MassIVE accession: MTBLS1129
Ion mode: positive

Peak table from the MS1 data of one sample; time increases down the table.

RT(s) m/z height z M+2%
121 88.022 9.7e3 - -
121 231.910 8.7e3 - -
121 151.035 8.0e3 - -
121 77.039 7.5e3 - -
121 350.834 6.8e3 - -
121 100.112 6.7e3 - -
121 280.095 5.0e3 - -
121 317.055 3.8e3 - -
121 229.143 3.1e3 - -
121 216.950 2.9e3 - -
121 275.983 2.8e3 - -
121 122.096 2.6e3 - -
121 135.119 2.2e3 - -
121 216.089 2.8e3 - -
121 325.919 2.2e3 - -
122 218.974 4.5e3 - -
122 169.976 2.4e3 - -
122 315.677 6.9e3 2 -
122 348.103 1.4e4 1 -
122 427.224 6.1e3 2 -
123 298.040 6.1e3 - -
123 147.035 2.7e3 - -
123 472.242 4.1e3 1 -
123 257.979 6.1e3 - -
123 145.000 2.6e3 - -
123 255.010 2.5e3 - -
124 230.889 2.1e3 - -
124 241.976 2.9e3 - -
125 195.963 3.1e3 - -
125 405.158 5.0e3 - -
125 256.954 2.2e3 - -
125 216.086 2.2e3 - -
126 427.141 1.4e4 1 7
126 173.929 2.8e3 - -
126 361.169 2.4e3 - -
126 275.019 7.3e3 - -
126 277.018 3.3e3 - -
126 144.982 3.1e3 - -
126 146.979 3.0e3 - -
126 172.309 7.9e3 - -
126 278.027 2.2e3 - -
127 154.990 6.2e3 - -
127 195.121 6.7e3 - -
127 219.108 3.5e3 - -
127 233.077 4.2e3 - -
127 282.907 2.4e3 - -
128 339.068 3.1e3 - -
128 186.035 2.2e3 - -
128 220.023 2.9e3 - -
128 252.074 3.9e3 - -
128 358.205 2.1e3 - -
129 272.933 7.3e3 - -
129 118.122 6.0e3 1 -
129 202.013 5.2e3 - -
129 419.136 3.0e3 - -
129 347.851 2.8e3 - -
129 424.193 2.4e3 2 -
129 216.083 2.1e3 - -
129 247.128 6.2e3 - -
129 344.687 2.8e3 - -
129 249.918 2.0e3 - -
130 70.012 5.2e3 - -
130 501.141 2.9e3 2 -
130 236.070 6.3e3 - -
130 229.139 2.1e3 - -
130 232.154 5.3e3 - -
130 218.974 4.6e3 - -
130 431.532 3.1e3 3 -
131 298.040 5.2e3 1 -
131 289.153 1.3e4 1 -
132 126.102 2.6e3 - -
132 98.535 6.0e3 - -
132 218.034 3.6e3 - -
132 107.541 3.6e3 - -
132 282.903 2.2e3 - -
132 426.969 6.8e3 2 -
132 427.221 5.9e3 - -
132 341.979 5.7e3 - -
132 341.777 5.6e3 - -
132 169.046 4.5e3 - -
133 126.989 4.8e3 - -
133 272.936 6.8e3 - -
133 402.190 4.9e3 2 -
133 334.159 3.4e3 - -
133 446.260 5.6e3 - -
133 345.212 2.1e3 - -
134 417.244 7.4e3 - -
134 257.979 5.8e3 - -
134 593.327 4.1e3 1 -
134 218.151 8.2e3 - -
134 472.757 7.3e3 2 -
134 517.262 7.3e3 1 -
134 384.184 6.4e3 2 -
134 239.966 6.3e3 - -
134 630.343 2.9e3 - -
134 301.075 2.6e3 - -
134 356.206 2.0e3 2 -
134 236.073 6.6e3 - -
134 236.999 3.7e3 - -
134 729.410 2.8e3 1 -
134 485.362 2.0e3 - -
135 185.022 8.2e3 - -
135 298.044 5.6e3 - -
135 316.052 3.7e3 - -
135 420.257 2.6e3 - -
135 145.006 2.4e3 - -
135 147.037 3.2e3 - -
136 586.338 1.0e4 2 -
136 480.261 5.7e3 2 -
136 403.876 5.4e3 3 -
136 536.804 3.9e3 - -
136 257.975 5.3e3 - -
136 270.195 4.7e3 - -
136 231.907 4.5e3 - -
136 213.114 2.3e3 - -
136 303.411 2.2e3 - -
136 304.175 2.3e3 - -
136 245.917 2.1e3 - -
137 157.083 3.0e3 - -
137 274.965 2.8e3 - -
137 181.071 2.0e3 - -
137 282.907 2.5e3 - -
137 195.958 2.2e3 - -
138 257.979 5.7e3 - -
138 220.026 2.6e3 - -
138 340.685 2.1e3 - -
138 136.061 7.5e3 - -
138 201.110 4.5e3 - -
138 362.015 2.6e3 - -
138 314.368 2.6e3 - -
138 239.966 6.0e3 - -
138 360.019 5.8e3 - -
138 230.141 4.5e3 - -
138 392.955 4.1e3 - -
138 320.077 3.2e3 - -
138 579.571 3.1e3 - -
138 353.218 3.0e3 - -
138 393.209 2.6e3 - -
138 579.824 2.4e3 - -
138 543.808 2.1e3 2 -
138 523.274 2.0e3 3 -
138 129.979 3.8e3 - -
138 347.691 3.3e3 - -
138 544.057 2.5e3 - -
138 282.903 2.1e3 - -
139 241.976 2.9e3 - -
139 758.418 2.8e3 3 -
139 578.560 2.2e3 2 -
139 569.320 1.1e4 2 -
139 569.069 8.9e3 2 -
139 578.806 3.1e3 - -
139 551.561 2.2e3 - -
139 89.506 3.4e3 - -
139 448.239 2.4e3 1 -
140 346.222 1.3e4 1 -
140 447.992 2.4e3 - -
140 302.196 3.3e3 - -
140 170.060 1.4e4 - -
140 159.091 9.5e3 - -
140 289.049 8.2e3 - -
140 132.081 7.6e3 - -
140 117.057 7.5e3 - -
140 115.055 6.7e3 - -
140 178.132 6.1e3 - -
140 130.065 5.5e3 - -
140 142.065 4.5e3 - -
140 438.589 4.2e3 3 -
140 227.078 4.0e3 - -
140 306.040 3.5e3 - -
140 229.152 3.2e3 - -
140 438.917 2.7e3 - -
141 622.327 5.8e3 2 -
141 622.080 4.3e3 2 -
141 169.043 4.1e3 - -
141 497.864 3.3e3 - -
141 498.065 2.9e3 - -
141 442.993 2.4e3 - -
141 498.262 2.1e3 - -
141 298.045 5.0e3 - -
141 443.244 2.4e3 - -
141 491.601 2.1e3 3 -
141 590.314 5.7e3 - -
141 414.907 3.6e3 3 -
141 472.457 2.5e3 - -
141 439.250 2.1e3 3 -
142 708.361 1.1e4 - -
142 566.892 1.1e4 - -
142 708.109 8.7e3 2 -
142 567.091 8.5e3 - -
142 529.274 6.5e3 2 -
142 567.292 4.7e3 - -
142 590.063 3.9e3 2 -
142 717.850 3.4e3 - -
142 574.282 3.2e3 - -
142 567.490 2.8e3 - -
142 325.523 2.7e3 - -
142 538.511 2.4e3 - -
142 639.834 2.0e3 2 -
142 566.689 7.4e3 - -
142 529.026 6.3e3 2 -
